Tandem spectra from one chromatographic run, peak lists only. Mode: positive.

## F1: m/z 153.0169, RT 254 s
- DOMINANT, > 30 %: 153.016
- INTERMEDIATE, 10–30 %: 143.953 / 135.025
- MINOR, ≤ 10 %: 139.004 / 130.962 / 136.931 / 134.936 / 120.981 / 120.953 / 101.937

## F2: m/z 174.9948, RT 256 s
- DOMINANT, > 30 %: 174.996 / 142.918
- INTERMEDIATE, 10–30 %: 128.988 / 156.982 / 156.967
- MINOR, ≤ 10 %: 165.908 / 110.953 / 136.939 / 146.961 / 103.014

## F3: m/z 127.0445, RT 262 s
- DOMINANT, > 30 %: 79.013 / 76.998 / 95.008 / 110.023 / 94.973 / 122.945 / 84.044 / 67.054 / 77.018 / 76.927

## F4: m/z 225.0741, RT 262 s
- DOMINANT, > 30 %: 192.938 / 160.936 / 56.962 / 84.959 / 147.012 / 136.930 / 189.018 / 139.009
- INTERMEDIATE, 10–30 %: 103.056 / 81.961

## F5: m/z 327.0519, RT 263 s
- DOMINANT, > 30 %: 164.998 / 211.002
- INTERMEDIATE, 10–30 %: 87.065 / 253.877 / 251.039 / 276.906 / 84.960 / 237.015 / 225.898 / 110.974

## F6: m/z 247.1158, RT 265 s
- DOMINANT, > 30 %: 215.090
- INTERMEDIATE, 10–30 %: 136.931 / 152.867 / 178.974 / 200.870 / 247.117 / 196.984 / 226.908 / 214.916 / 182.961

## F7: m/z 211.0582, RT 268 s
- DOMINANT, > 30 %: 211.059 / 70.981 / 122.968 / 164.966 / 84.959 / 192.947 / 206.012 / 143.892 / 174.878
- INTERMEDIATE, 10–30 %: 178.883

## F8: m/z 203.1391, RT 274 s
- DOMINANT, > 30 %: 152.979 / 86.097
- INTERMEDIATE, 10–30 %: 122.970 / 166.994 / 154.952 / 134.941 / 146.961 / 100.990 / 84.959 / 56.966

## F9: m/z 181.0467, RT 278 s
- DOMINANT, > 30 %: 181.048
- INTERMEDIATE, 10–30 %: 149.004 / 162.937 / 84.960
- MINOR, ≤ 10 %: 121.009 / 134.943 / 171.948 / 74.931 / 130.968 / 120.980

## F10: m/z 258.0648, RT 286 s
- DOMINANT, > 30 %: 128.002 / 258.065 / 200.056
- INTERMEDIATE, 10–30 %: 210.047 / 212.901 / 84.961 / 204.870 / 156.034 / 183.989 / 55.981

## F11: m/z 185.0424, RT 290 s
- DOMINANT, > 30 %: 136.984 / 120.954 / 122.969
- INTERMEDIATE, 10–30 %: 166.996 / 152.981
- MINOR, ≤ 10 %: 152.950 / 148.959 / 84.960 / 102.944 / 117.918

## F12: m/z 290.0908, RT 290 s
- DOMINANT, > 30 %: 290.092
- INTERMEDIATE, 10–30 %: 258.065
- MINOR, ≤ 10 %: 244.087 / 254.904 / 272.911 / 202.104 / 215.092 / 263.869 / 254.947 / 264.897

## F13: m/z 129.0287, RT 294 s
- DOMINANT, > 30 %: 97.004 / 84.959 / 109.024 / 68.982
- INTERMEDIATE, 10–30 %: 85.013 / 68.994 / 99.994 / 79.006
- MINOR, ≤ 10 %: 69.067 / 74.933

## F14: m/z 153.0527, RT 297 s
- DOMINANT, > 30 %: 104.959 / 88.954 / 122.969 / 74.930 / 120.950 / 135.021 / 105.010
- INTERMEDIATE, 10–30 %: 84.958 / 77.019 / 127.926

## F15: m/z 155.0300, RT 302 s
- DOMINANT, > 30 %: 123.003 / 155.031
- INTERMEDIATE, 10–30 %: 136.931 / 122.928
- MINOR, ≤ 10 %: 84.958 / 136.975 / 95.007 / 124.964 / 83.010 / 127.033

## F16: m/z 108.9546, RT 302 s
- DOMINANT, > 30 %: 76.998 / 76.929 / 58.954 / 79.014
- INTERMEDIATE, 10–30 %: 89.018 / 91.024 / 62.982 / 75.002
- MINOR, ≤ 10 %: 92.048 / 90.983

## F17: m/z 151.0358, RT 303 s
- DOMINANT, > 30 %: 103.015 / 133.023 / 100.953 / 86.961
- INTERMEDIATE, 10–30 %: 119.008 / 88.998 / 118.922 / 116.955 / 77.018 / 106.982

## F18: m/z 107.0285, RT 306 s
- DOMINANT, > 30 %: 107.028
- INTERMEDIATE, 10–30 %: 74.932 / 77.019
- MINOR, ≤ 10 %: 88.953 / 97.960 / 89.018 / 104.951 / 75.001 / 74.958 / 78.922

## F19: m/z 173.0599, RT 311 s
- DOMINANT, > 30 %: 173.056 / 154.974 / 154.941
- INTERMEDIATE, 10–30 %: 136.931 / 131.928 / 155.000 / 152.975
- MINOR, ≤ 10 %: 96.997 / 127.954 / 156.921

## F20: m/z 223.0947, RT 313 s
- DOMINANT, > 30 %: 223.096 / 84.961 / 191.902 / 172.956 / 159.899
- INTERMEDIATE, 10–30 %: 204.952 / 158.901 / 133.047 / 204.981 / 172.937

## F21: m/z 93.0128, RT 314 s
- DOMINANT, > 30 %: 93.013
- INTERMEDIATE, 10–30 %: 75.002
- MINOR, ≤ 10 %: 62.991 / 69.971 / 90.997 / 61.027 / 74.931 / 60.951

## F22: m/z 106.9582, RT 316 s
- DOMINANT, > 30 %: 106.958 / 77.018 / 74.931 / 75.002 / 89.020
- INTERMEDIATE, 10–30 %: 59.008 / 88.953 / 93.012
- MINOR, ≤ 10 %: 60.987 / 78.924

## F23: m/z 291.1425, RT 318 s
- DOMINANT, > 30 %: 259.115 / 291.143
- INTERMEDIATE, 10–30 %: 173.049 / 157.085 / 166.863 / 171.033 / 197.011 / 84.958
- MINOR, ≤ 10 %: 142.098 / 223.970

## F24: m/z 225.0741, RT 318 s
- DOMINANT, > 30 %: 225.073
- INTERMEDIATE, 10–30 %: 192.940 / 206.941 / 179.016 / 157.019 / 206.904 / 192.993 / 157.084
- MINOR, ≤ 10 %: 193.017 / 188.932

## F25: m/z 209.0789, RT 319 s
- DOMINANT, > 30 %: 209.080 / 58.955 / 135.002 / 121.057
- INTERMEDIATE, 10–30 %: 176.985 / 172.935 / 172.953 / 112.989 / 115.015 / 147.019

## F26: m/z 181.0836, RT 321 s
- DOMINANT, > 30 %: 84.960
- INTERMEDIATE, 10–30 %: 123.041 / 116.931 / 134.941 / 104.995 / 121.004 / 181.085 / 150.960 / 152.952 / 116.988

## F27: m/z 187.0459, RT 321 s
- DOMINANT, > 30 %: 68.982 / 136.931 / 124.965 / 84.960 / 138.979
- INTERMEDIATE, 10–30 %: 125.045 / 86.991 / 96.993 / 145.898 / 141.038

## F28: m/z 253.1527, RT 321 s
- DOMINANT, > 30 %: 253.152
- INTERMEDIATE, 10–30 %: 216.936 / 206.995 / 234.921
- MINOR, ≤ 10 %: 193.031 / 188.910 / 192.940 / 197.115 / 170.942 / 176.955

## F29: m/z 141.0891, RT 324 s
- DOMINANT, > 30 %: 76.929
- INTERMEDIATE, 10–30 %: 79.015 / 95.085 / 109.024 / 123.010 / 81.069 / 97.973 / 85.024 / 76.998 / 94.946

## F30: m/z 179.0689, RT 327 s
- DOMINANT, > 30 %: 179.069
- MINOR, ≤ 10 %: 161.019 / 170.019 / 84.961 / 152.884 / 133.035 / 160.989 / 128.965 / 169.954 / 132.959

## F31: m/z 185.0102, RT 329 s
- DOMINANT, > 30 %: 136.985 / 123.013 / 122.969 / 167.001
- INTERMEDIATE, 10–30 %: 152.981 / 121.000 / 106.975 / 185.012 / 120.953 / 141.023

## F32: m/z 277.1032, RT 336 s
- DOMINANT, > 30 %: 145.018 / 233.069 / 189.044 / 259.115
- INTERMEDIATE, 10–30 %: 150.970 / 188.065 / 197.014 / 200.038 / 245.917 / 168.980

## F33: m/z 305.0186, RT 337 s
- DOMINANT, > 30 %: 287.128 / 197.013 / 150.969
- INTERMEDIATE, 10–30 %: 169.017 / 198.993 / 261.130 / 152.951
- MINOR, ≤ 10 %: 175.893 / 215.023 / 127.009

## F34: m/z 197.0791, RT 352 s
- DOMINANT, > 30 %: 148.967 / 164.967 / 197.079 / 84.959 / 148.930 / 97.993 / 164.926 / 164.939 / 136.930 / 160.974

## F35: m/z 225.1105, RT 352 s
- DOMINANT, > 30 %: 225.112 / 192.942
- MINOR, ≤ 10 %: 207.909 / 163.084 / 209.905 / 206.961 / 179.127 / 192.995 / 119.958 / 208.863

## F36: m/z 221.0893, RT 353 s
- DOMINANT, > 30 %: 84.960 / 221.089 / 203.056 / 56.966
- INTERMEDIATE, 10–30 %: 90.901 / 176.943 / 174.880 / 204.870 / 203.009 / 158.883

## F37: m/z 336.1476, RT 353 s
- DOMINANT, > 30 %: 336.147 / 198.148 / 160.987
- MINOR, ≤ 10 %: 176.163 / 304.143 / 272.874 / 299.827 / 81.031 / 274.871 / 61.038

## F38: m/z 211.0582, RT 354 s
- DOMINANT, > 30 %: 162.977 / 57.071 / 84.961 / 132.955 / 178.896 / 178.948 / 174.879 / 120.953 / 104.973 / 148.949

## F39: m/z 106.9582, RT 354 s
- DOMINANT, > 30 %: 74.931 / 106.958 / 75.002 / 77.018 / 97.960 / 88.953
- INTERMEDIATE, 10–30 %: 89.019
- MINOR, ≤ 10 %: 85.015 / 59.006 / 90.978

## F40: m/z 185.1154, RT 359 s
- DOMINANT, > 30 %: 152.982 / 185.116 / 120.956 / 104.956 / 136.982 / 57.071
- INTERMEDIATE, 10–30 %: 166.993 / 88.962 / 122.967 / 148.959

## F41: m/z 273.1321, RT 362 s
- DOMINANT, > 30 %: 273.132
- INTERMEDIATE, 10–30 %: 212.882 / 154.941 / 239.897
- MINOR, ≤ 10 %: 240.994 / 204.903 / 162.927 / 223.016 / 213.858 / 162.904

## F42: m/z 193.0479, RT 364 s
- DOMINANT, > 30 %: 84.959 / 105.034 / 145.029 / 136.930
- INTERMEDIATE, 10–30 %: 100.936 / 119.008 / 132.902 / 175.109 / 83.021 / 174.931

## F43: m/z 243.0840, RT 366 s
- DOMINANT, > 30 %: 243.084 / 84.961 / 206.924
- INTERMEDIATE, 10–30 %: 138.943 / 178.881 / 182.868 / 179.070 / 163.060 / 160.901 / 215.904

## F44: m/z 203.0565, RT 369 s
- DOMINANT, > 30 %: 152.980 / 84.960 / 166.994
- INTERMEDIATE, 10–30 %: 122.967 / 170.992 / 134.944 / 115.006 / 128.986 / 102.970 / 169.923

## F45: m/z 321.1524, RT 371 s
- DOMINANT, > 30 %: 303.142 / 321.153 / 257.102 / 289.128
- INTERMEDIATE, 10–30 %: 220.882 / 203.058 / 269.845 / 270.901 / 190.049 / 255.112

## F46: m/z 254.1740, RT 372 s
- DOMINANT, > 30 %: 141.089 / 136.073
- INTERMEDIATE, 10–30 %: 140.003 / 160.899 / 84.961 / 178.947 / 218.894 / 236.932 / 186.974 / 190.908

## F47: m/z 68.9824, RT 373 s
- DOMINANT, > 30 %: 68.982
- MINOR, ≤ 10 %: 69.012

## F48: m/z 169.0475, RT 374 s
- DOMINANT, > 30 %: 136.932 / 118.920
- INTERMEDIATE, 10–30 %: 119.008 / 150.913
- MINOR, ≤ 10 %: 133.027 / 74.932 / 137.019 / 150.995 / 89.000 / 141.051

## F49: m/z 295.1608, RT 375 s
- DOMINANT, > 30 %: 182.079 / 136.072
- INTERMEDIATE, 10–30 %: 244.939 / 150.061 / 258.925 / 230.934
- MINOR, ≤ 10 %: 244.866 / 217.945 / 235.043 / 230.972

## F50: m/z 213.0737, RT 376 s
- DOMINANT, > 30 %: 84.962 / 163.015 / 180.918 / 150.961 / 148.954
- INTERMEDIATE, 10–30 %: 67.980 / 174.874 / 162.937 / 137.057 / 180.886

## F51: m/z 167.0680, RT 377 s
- DOMINANT, > 30 %: 84.960 / 106.973 / 135.018 / 102.944 / 120.953 / 88.953 / 136.982 / 108.960 / 149.024
- INTERMEDIATE, 10–30 %: 68.982

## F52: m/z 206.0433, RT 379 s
- DOMINANT, > 30 %: 155.973 / 188.148 / 97.948 / 134.008 / 93.000 / 96.934 / 86.975 / 127.957
- INTERMEDIATE, 10–30 %: 77.007 / 164.871

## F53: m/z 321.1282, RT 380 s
- DOMINANT, > 30 %: 233.071 / 277.097 / 189.044 / 303.139
- INTERMEDIATE, 10–30 %: 208.013 / 259.082 / 215.057 / 145.017 / 201.046 / 270.906

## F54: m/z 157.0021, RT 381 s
- DOMINANT, > 30 %: 119.919 / 157.001 / 94.936 / 111.006 / 125.020
- INTERMEDIATE, 10–30 %: 92.899 / 74.928 / 97.063 / 124.927 / 109.937

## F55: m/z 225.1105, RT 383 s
- DOMINANT, > 30 %: 225.110 / 84.959
- INTERMEDIATE, 10–30 %: 192.938 / 188.938 / 136.930 / 101.026 / 157.049 / 178.867 / 162.946 / 179.018

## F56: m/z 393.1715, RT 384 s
- DOMINANT, > 30 %: 331.151 / 393.174 / 375.162
- INTERMEDIATE, 10–30 %: 312.896 / 290.803 / 84.079 / 357.081 / 349.154
- MINOR, ≤ 10 %: 324.890 / 360.855

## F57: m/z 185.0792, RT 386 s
- DOMINANT, > 30 %: 120.954 / 136.985 / 122.970 / 166.995
- INTERMEDIATE, 10–30 %: 129.922 / 104.960 / 106.973 / 74.930 / 88.956 / 152.979

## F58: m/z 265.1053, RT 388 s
- DOMINANT, > 30 %: 84.959 / 172.941 / 265.104 / 170.931 / 204.886 / 214.910 / 111.001
- INTERMEDIATE, 10–30 %: 141.003 / 192.098 / 196.857

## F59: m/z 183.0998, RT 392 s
- DOMINANT, > 30 %: 136.931 / 118.922
- INTERMEDIATE, 10–30 %: 133.025 / 148.924 / 84.961 / 160.983
- MINOR, ≤ 10 %: 165.091 / 126.987 / 132.981 / 164.946

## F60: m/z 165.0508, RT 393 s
- DOMINANT, > 30 %: 88.969 / 132.904 / 103.015 / 133.024
- INTERMEDIATE, 10–30 %: 76.929 / 161.983 / 117.030 / 56.941 / 98.979 / 86.953

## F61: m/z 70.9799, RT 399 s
- DOMINANT, > 30 %: 53.036 / 70.980 / 56.966
- INTERMEDIATE, 10–30 %: 68.964
- MINOR, ≤ 10 %: 56.978

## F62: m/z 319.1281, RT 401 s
- DOMINANT, > 30 %: 286.925 / 233.068 / 287.085
- INTERMEDIATE, 10–30 %: 287.928 / 125.098 / 158.053 / 310.880 / 300.949 / 301.023 / 301.369

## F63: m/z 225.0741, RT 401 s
- DOMINANT, > 30 %: 84.961 / 207.099 / 192.938 / 208.052
- INTERMEDIATE, 10–30 %: 188.973 / 179.927 / 167.064 / 129.004 / 160.939 / 124.087

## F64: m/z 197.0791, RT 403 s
- DOMINANT, > 30 %: 84.963 / 108.975 / 197.081 / 165.050 / 58.067 / 148.965 / 147.003 / 109.013 / 132.898
- INTERMEDIATE, 10–30 %: 103.010

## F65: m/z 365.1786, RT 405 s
- DOMINANT, > 30 %: 365.179 / 347.166 / 333.155
- INTERMEDIATE, 10–30 %: 233.072 / 213.077 / 301.126
- MINOR, ≤ 10 %: 110.032 / 244.938 / 267.080 / 328.878

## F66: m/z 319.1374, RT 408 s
- DOMINANT, > 30 %: 287.111 / 319.138
- INTERMEDIATE, 10–30 %: 282.884 / 268.917 / 241.896 / 254.883 / 87.041
- MINOR, ≤ 10 %: 300.843 / 283.920 / 268.876

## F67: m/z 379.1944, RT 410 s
- DOMINANT, > 30 %: 347.167 / 379.196
- INTERMEDIATE, 10–30 %: 303.140
- MINOR, ≤ 10 %: 308.883 / 284.977 / 325.819 / 288.338 / 203.124 / 328.919 / 142.058

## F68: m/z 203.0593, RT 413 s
- DOMINANT, > 30 %: 185.006 / 203.058 / 170.991
- INTERMEDIATE, 10–30 %: 170.917 / 187.951
- MINOR, ≤ 10 %: 170.973 / 83.016 / 84.959 / 185.049 / 171.986

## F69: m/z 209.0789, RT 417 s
- DOMINANT, > 30 %: 176.963 / 178.923 / 209.079 / 128.967 / 154.941 / 172.963 / 115.086 / 87.042 / 134.999 / 179.050

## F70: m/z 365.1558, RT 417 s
- DOMINANT, > 30 %: 365.158
- INTERMEDIATE, 10–30 %: 347.167 / 321.123 / 277.094 / 189.043 / 233.068
- MINOR, ≤ 10 %: 259.086 / 145.016 / 333.152 / 141.017

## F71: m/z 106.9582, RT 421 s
- DOMINANT, > 30 %: 74.930 / 77.019 / 106.956
- INTERMEDIATE, 10–30 %: 88.954 / 97.959 / 75.001 / 89.018
- MINOR, ≤ 10 %: 85.015 / 88.991 / 93.009

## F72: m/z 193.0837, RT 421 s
- DOMINANT, > 30 %: 193.082 / 84.958 / 144.913 / 158.944 / 88.981 / 131.005 / 127.961
- INTERMEDIATE, 10–30 %: 97.098 / 132.906 / 156.979

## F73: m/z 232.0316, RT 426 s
- DOMINANT, > 30 %: 232.031
- INTERMEDIATE, 10–30 %: 213.994
- MINOR, ≤ 10 %: 181.973 / 200.920 / 167.958 / 225.082 / 117.081

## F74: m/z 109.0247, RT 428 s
- DOMINANT, > 30 %: 109.024
- INTERMEDIATE, 10–30 %: 90.981 / 76.928 / 79.011
- MINOR, ≤ 10 %: 79.022 / 76.966 / 78.924 / 101.012 / 77.058

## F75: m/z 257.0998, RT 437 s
- DOMINANT, > 30 %: 257.101
- INTERMEDIATE, 10–30 %: 173.936 / 84.960
- MINOR, ≤ 10 %: 97.065 / 205.897 / 193.944 / 226.951 / 178.929 / 153.986 / 170.904

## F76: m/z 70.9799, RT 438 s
- DOMINANT, > 30 %: 71.049
- INTERMEDIATE, 10–30 %: 70.979
- MINOR, ≤ 10 %: 71.092 / 71.019 / 71.104

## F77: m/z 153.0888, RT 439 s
- DOMINANT, > 30 %: 88.952 / 105.010 / 90.994 / 122.971 / 121.006
- INTERMEDIATE, 10–30 %: 120.955 / 135.022 / 84.960 / 60.987 / 102.994

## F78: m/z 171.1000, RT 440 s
- DOMINANT, > 30 %: 122.968 / 74.932 / 135.017 / 152.981 / 171.097 / 93.076 / 55.052 / 138.961
- INTERMEDIATE, 10–30 %: 139.012 / 116.928

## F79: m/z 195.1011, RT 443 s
- DOMINANT, > 30 %: 84.959
- INTERMEDIATE, 10–30 %: 130.951 / 60.986 / 61.040 / 144.937 / 138.963 / 142.949 / 130.907 / 148.956
- MINOR, ≤ 10 %: 58.958

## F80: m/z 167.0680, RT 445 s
- DOMINANT, > 30 %: 84.960 / 120.954 / 136.984 / 88.953 / 105.010 / 74.932
- INTERMEDIATE, 10–30 %: 106.975 / 135.020 / 68.980 / 148.949

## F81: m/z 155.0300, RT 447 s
- DOMINANT, > 30 %: 123.004 / 155.030 / 122.929
- INTERMEDIATE, 10–30 %: 137.009 / 136.929
- MINOR, ≤ 10 %: 145.952 / 84.960 / 95.011 / 124.963 / 111.077

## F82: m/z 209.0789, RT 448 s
- DOMINANT, > 30 %: 176.963 / 180.950 / 84.960 / 145.102 / 209.081 / 110.055 / 162.913
- INTERMEDIATE, 10–30 %: 191.934 / 172.953 / 106.925

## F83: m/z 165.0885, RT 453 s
- DOMINANT, > 30 %: 103.014 / 88.968 / 116.933 / 86.953 / 56.943 / 147.003
- INTERMEDIATE, 10–30 %: 132.903 / 100.932 / 87.016 / 116.944

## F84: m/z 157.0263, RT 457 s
- DOMINANT, > 30 %: 92.901 / 74.932 / 96.994 / 57.933
- INTERMEDIATE, 10–30 %: 96.939 / 112.971 / 79.054 / 121.003 / 83.047 / 92.949

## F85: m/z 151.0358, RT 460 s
- DOMINANT, > 30 %: 103.014 / 133.023
- INTERMEDIATE, 10–30 %: 119.008 / 88.999 / 86.963 / 101.942 / 121.005
- MINOR, ≤ 10 %: 85.962 / 95.017 / 73.004

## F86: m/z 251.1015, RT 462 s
- DOMINANT, > 30 %: 251.100
- INTERMEDIATE, 10–30 %: 158.044 / 232.954 / 224.901
- MINOR, ≤ 10 %: 218.971 / 174.050 / 218.941 / 219.051 / 192.065 / 233.091

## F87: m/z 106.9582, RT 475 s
- DOMINANT, > 30 %: 75.002 / 74.931 / 59.007 / 89.018
- INTERMEDIATE, 10–30 %: 77.016
- MINOR, ≤ 10 %: 88.963 / 106.958 / 88.952 / 78.995 / 75.033

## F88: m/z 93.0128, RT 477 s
- DOMINANT, > 30 %: 93.013
- INTERMEDIATE, 10–30 %: 60.952 / 75.002
- MINOR, ≤ 10 %: 84.960 / 61.039 / 63.000

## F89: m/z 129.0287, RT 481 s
- DOMINANT, > 30 %: 129.030
- INTERMEDIATE, 10–30 %: 97.004 / 84.959
- MINOR, ≤ 10 %: 100.932 / 101.008 / 109.020 / 102.965 / 100.996 / 119.961 / 85.014

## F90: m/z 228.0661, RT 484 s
- DOMINANT, > 30 %: 161.064 / 191.998 / 209.960 / 100.968 / 183.074 / 150.911 / 195.929 / 190.042 / 192.903 / 70.065

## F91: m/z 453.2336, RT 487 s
- DOMINANT, > 30 %: 453.231 / 435.218
- INTERMEDIATE, 10–30 %: 132.103 / 173.127 / 120.082
- MINOR, ≤ 10 %: 217.098 / 219.134 / 357.109 / 370.801 / 157.055

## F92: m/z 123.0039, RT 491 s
- DOMINANT, > 30 %: 58.953 / 90.904 / 95.008 / 90.980
- INTERMEDIATE, 10–30 %: 62.980 / 76.996 / 64.997 / 75.002 / 92.991 / 89.961

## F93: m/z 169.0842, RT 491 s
- DOMINANT, > 30 %: 136.931 / 118.920
- INTERMEDIATE, 10–30 %: 119.009 / 133.024 / 137.016
- MINOR, ≤ 10 %: 138.984 / 120.957 / 136.974 / 67.055 / 144.930

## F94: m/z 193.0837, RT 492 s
- DOMINANT, > 30 %: 84.961
- INTERMEDIATE, 10–30 %: 161.022 / 116.928 / 131.009 / 178.929 / 104.995 / 146.931 / 124.992 / 85.959 / 145.024

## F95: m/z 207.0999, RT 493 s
- DOMINANT, > 30 %: 207.100
- INTERMEDIATE, 10–30 %: 174.988
- MINOR, ≤ 10 %: 188.925 / 123.024 / 182.915 / 175.003 / 178.960 / 190.968 / 171.066 / 162.950

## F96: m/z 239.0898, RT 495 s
- DOMINANT, > 30 %: 239.088 / 89.058
- INTERMEDIATE, 10–30 %: 160.937 / 174.951 / 175.014 / 74.932 / 158.997
- MINOR, ≤ 10 %: 148.951 / 162.894 / 202.956

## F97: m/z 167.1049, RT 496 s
- DOMINANT, > 30 %: 88.951 / 120.952 / 74.928 / 132.939 / 104.961 / 107.027 / 84.958 / 58.942 / 104.947
- INTERMEDIATE, 10–30 %: 167.103

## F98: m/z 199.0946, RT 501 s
- DOMINANT, > 30 %: 84.958 / 166.958 / 150.966 / 199.094 / 70.027 / 128.985 / 180.974 / 136.984 / 120.951 / 124.942

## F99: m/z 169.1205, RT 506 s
- DOMINANT, > 30 %: 136.931 / 169.119 / 89.000 / 118.919 / 119.007 / 104.939 / 108.968
- INTERMEDIATE, 10–30 %: 122.928 / 110.955 / 152.012

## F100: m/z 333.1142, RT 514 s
- DOMINANT, > 30 %: 333.114
- INTERMEDIATE, 10–30 %: 132.990 / 112.989 / 268.922 / 100.044 / 257.098 / 209.164 / 141.089
- MINOR, ≤ 10 %: 224.891 / 234.933

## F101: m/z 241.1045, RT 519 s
- DOMINANT, > 30 %: 241.106 / 153.022 / 190.965
- INTERMEDIATE, 10–30 %: 196.099 / 127.004 / 109.100 / 142.947 / 84.958 / 181.045 / 86.016

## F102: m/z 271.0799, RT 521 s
- DOMINANT, > 30 %: 271.084 / 137.022 / 225.032 / 193.048 / 193.117
- INTERMEDIATE, 10–30 %: 192.962 / 85.099 / 239.061 / 252.904 / 204.902

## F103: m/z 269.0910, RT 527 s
- DOMINANT, > 30 %: 218.933 / 204.888 / 269.090 / 190.939 / 192.889 / 160.900 / 236.946 / 209.115 / 200.921 / 191.036

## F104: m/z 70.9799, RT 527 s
- DOMINANT, > 30 %: 70.980
- INTERMEDIATE, 10–30 %: 59.031

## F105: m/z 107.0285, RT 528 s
- DOMINANT, > 30 %: 107.028
- INTERMEDIATE, 10–30 %: 74.931 / 77.018 / 97.956

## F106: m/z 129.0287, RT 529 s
- DOMINANT, > 30 %: 97.004 / 84.960 / 85.024
- INTERMEDIATE, 10–30 %: 79.012 / 83.011 / 56.941 / 68.983 / 111.099 / 82.996 / 65.982

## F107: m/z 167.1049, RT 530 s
- DOMINANT, > 30 %: 135.018 / 120.955 / 148.956 / 88.953 / 87.029 / 74.931 / 101.948 / 58.942 / 167.104 / 84.958

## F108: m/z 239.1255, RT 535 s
- DOMINANT, > 30 %: 129.948 / 84.959 / 221.117 / 58.063 / 174.965 / 82.961 / 119.019 / 189.947 / 163.072 / 189.038

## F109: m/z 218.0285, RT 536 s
- DOMINANT, > 30 %: 161.096 / 84.959 / 174.072 / 185.954 / 168.987 / 142.982 / 100.110 / 139.041 / 126.054 / 143.918

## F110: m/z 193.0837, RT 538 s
- DOMINANT, > 30 %: 84.960 / 131.009 / 148.917 / 144.934 / 161.020
- INTERMEDIATE, 10–30 %: 129.020 / 150.965 / 160.980 / 164.874 / 174.989

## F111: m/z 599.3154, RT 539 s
- DOMINANT, > 30 %: 599.316
- INTERMEDIATE, 10–30 %: 597.563
- MINOR, ≤ 10 %: 592.832 / 592.320 / 590.767 / 593.973 / 459.289 / 411.178 / 131.086 / 553.221

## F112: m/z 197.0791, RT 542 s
- DOMINANT, > 30 %: 139.092 / 84.957 / 197.077 / 132.902 / 146.955 / 143.085 / 164.901 / 179.054 / 136.931 / 147.037

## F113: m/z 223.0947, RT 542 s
- DOMINANT, > 30 %: 84.961 / 169.917 / 163.115 / 186.974 / 223.096 / 190.914 / 205.076
- INTERMEDIATE, 10–30 %: 98.986 / 162.982 / 187.865

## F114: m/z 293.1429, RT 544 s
- DOMINANT, > 30 %: 293.145
- INTERMEDIATE, 10–30 %: 271.133 / 233.071
- MINOR, ≤ 10 %: 277.096 / 189.042 / 89.060 / 262.124 / 145.017 / 218.098 / 249.114

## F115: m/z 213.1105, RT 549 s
- DOMINANT, > 30 %: 116.933 / 134.944 / 194.911 / 113.062 / 157.905 / 213.108 / 84.959 / 123.051 / 83.049 / 195.028

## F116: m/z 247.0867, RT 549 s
- DOMINANT, > 30 %: 247.086 / 173.048 / 129.022 / 84.960 / 214.914
- INTERMEDIATE, 10–30 %: 170.930 / 140.917 / 136.931 / 154.997 / 84.996

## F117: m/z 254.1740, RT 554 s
- DOMINANT, > 30 %: 254.175
- INTERMEDIATE, 10–30 %: 221.933 / 84.960 / 190.911 / 203.981 / 72.935 / 222.114 / 189.909
- MINOR, ≤ 10 %: 222.144 / 191.139

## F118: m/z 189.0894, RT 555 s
- DOMINANT, > 30 %: 84.960 / 110.980 / 56.964
- INTERMEDIATE, 10–30 %: 113.004 / 138.926 / 72.080
- MINOR, ≤ 10 %: 129.016 / 171.174 / 137.917 / 116.928

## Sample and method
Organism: Mus musculus
Mass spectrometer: 6545 Q-TOF LC/MS
Material: bronchoalveolar lavage fluid
Extract: chloroform-methanol-water (1:3:1)
Treatment: ARDS, LPS
Latitude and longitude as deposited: 40.00 N, 83.02 W
Health: ARDS
Project: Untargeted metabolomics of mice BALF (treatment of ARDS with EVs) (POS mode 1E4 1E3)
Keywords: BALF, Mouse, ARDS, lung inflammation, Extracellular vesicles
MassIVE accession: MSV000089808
